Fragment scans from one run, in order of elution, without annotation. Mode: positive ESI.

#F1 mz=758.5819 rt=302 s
758.574=100;185.077=3;184.074=49

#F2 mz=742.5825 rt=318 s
742.576=100;185.077=3;184.073=49

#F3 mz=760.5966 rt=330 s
760.589=100;185.077=3;184.074=46

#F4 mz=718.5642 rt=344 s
718.574=100;578.521=9;577.518=14;185.077=4;184.073=44;86.096=3

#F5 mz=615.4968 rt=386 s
615.496=100;600.558=2;578.417=1;578.090=1;577.454=1;571.420=2;556.426=2;555.418=1;553.240=1;495.209=1;492.218=2;455.232=1;422.878=1;412.845=1;385.347=2;359.261=1;352.203=2;237.142=2;227.197=1;131.071=1;117.090=1;91.050=2

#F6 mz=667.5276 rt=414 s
667.526=100;250.174=1

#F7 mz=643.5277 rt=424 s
643.527=100;629.609=2;628.602=34;610.590=4;546.846=4;459.282=2;451.862=1;371.229=2;262.252=3;137.134=1

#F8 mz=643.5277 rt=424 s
643.527=100;417.297=5;390.377=10;359.252=10;341.292=8;337.278=9;313.301=6;282.277=10;280.261=11;264.269=45;262.253=82;252.263=20;250.249=7;232.909=7;228.193=5;148.111=7;135.060=7;97.102=7;89.061=12;87.042=8;67.040=8;57.071=9

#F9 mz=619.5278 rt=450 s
619.527=100

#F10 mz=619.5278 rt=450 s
619.526=100;615.687=1;521.977=1;498.230=1;437.937=1;365.304=1;341.306=2;341.200=1;314.274=1;313.271=1;254.284=1;219.137=1;165.092=1;133.084=1;127.107=1;121.064=1;103.071=1;89.060=2;87.043=1

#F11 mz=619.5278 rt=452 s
619.526=100;619.456=1

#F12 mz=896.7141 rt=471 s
896.714=100;863.704=1;830.653=1;827.711=1;761.773=1;691.644=1;556.846=1;236.169=1;235.131=2;207.996=4;184.071=6;86.097=1

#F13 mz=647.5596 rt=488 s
647.559=100;647.462=1

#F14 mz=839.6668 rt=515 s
654.551=40;599.545=71;550.487=47;544.432=36;477.785=48;459.783=55;410.310=46;312.323=36;263.128=37;253.137=100;221.153=58;218.920=37;197.083=66;184.075=38;149.133=94;145.104=47;133.083=73;132.073=41;131.068=75;123.116=57;85.100=76;81.067=66

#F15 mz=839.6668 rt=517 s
839.666=100;798.648=1;797.642=2;796.617=2;658.490=2;636.831=1;398.305=1;377.185=1;255.232=1;183.068=2;177.097=1;158.961=4

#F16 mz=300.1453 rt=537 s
300.145=100;286.127=2;283.176=1;258.136=1;257.141=1;243.185=2;243.150=1;242.137=1;241.140=2;240.232=3;217.133=2;201.114=1;198.098=1;192.096=2;179.098=1;174.105=1;166.097=1;156.083=1;154.083=3;106.067=3;93.053=3;59.056=1

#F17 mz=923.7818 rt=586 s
923.780=100;920.601=1;920.411=1;918.524=1;914.428=1;906.739=1;893.743=1;808.636=1;743.624=1;623.488=1;599.501=1;578.521=1;458.273=1;264.155=1;259.137=1;221.222=1;127.113=1;73.075=2;71.059=1;67.053=1

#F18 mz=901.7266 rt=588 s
901.724=100;621.482=1

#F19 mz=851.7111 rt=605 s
851.710=100;595.473=1

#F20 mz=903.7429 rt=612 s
903.741=100;623.497=1

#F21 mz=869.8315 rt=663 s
869.830=100;586.569=3;585.565=7;584.563=18;583.552=24;582.549=60;81.067=2

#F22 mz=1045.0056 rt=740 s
1045.003=6;1029.983=4;1028.979=12;1027.976=12;659.633=6;370.354=31;369.351=100

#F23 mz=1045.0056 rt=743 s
1045.010=5;1029.986=6;1028.980=10;1027.976=11;659.629=6;370.356=30;369.352=100

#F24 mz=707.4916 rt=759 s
707.491=100;700.728=1;672.388=1;663.450=3;663.139=3;661.100=6;612.168=4;556.796=1;527.794=3;512.908=2;495.257=2;481.822=5;479.227=1;440.201=1;371.141=4;327.200=1;228.802=2;184.075=3

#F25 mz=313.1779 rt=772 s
313.178=100;297.241=10;297.151=8;272.147=24;271.168=55;255.125=20;254.145=14;244.147=13;239.818=8;232.108=10;230.142=33;214.914=24;205.112=7;190.113=7;190.099=15;174.059=11;166.095=10;165.114=12;151.084=12;149.072=16;124.088=14;55.053=8

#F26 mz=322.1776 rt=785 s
322.177=100;307.190=2;306.140=5;289.176=4;283.120=4;282.153=8;281.147=3;281.006=4;267.135=2;265.258=2;264.999=1;263.117=2;240.076=2;236.123=6;215.117=4;174.082=5;152.081=2;125.062=5;124.087=4;117.090=2;96.076=7;70.064=3

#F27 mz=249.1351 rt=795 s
232.172=10;223.127=14;222.091=9;197.091=8;192.125=11;179.035=8;166.100=12;165.114=68;164.119=11;162.102=17;150.101=16;149.087=31;148.087=13;131.067=15;125.092=8;125.054=11;124.087=100;123.089=9;121.075=13;117.071=7;110.069=8;107.059=24

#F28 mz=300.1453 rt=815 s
300.145=100;283.170=8;282.134=4;275.248=5;267.921=2;260.146=1;259.188=3;259.165=7;259.129=5;245.138=2;242.122=5;242.064=7;241.147=2;225.185=2;218.129=4;194.115=5;188.136=1;176.078=5;175.096=3;106.064=7;89.058=2;79.053=3

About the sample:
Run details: run type: pooled QC; method: lipidomics CSH positive MS/MS
Project: Metabolomics Workbench ST000354 - GNPS - Metabolite comparison of mouse gastric tissue and glands
Keywords: Metabolomics Workbench, ST000354
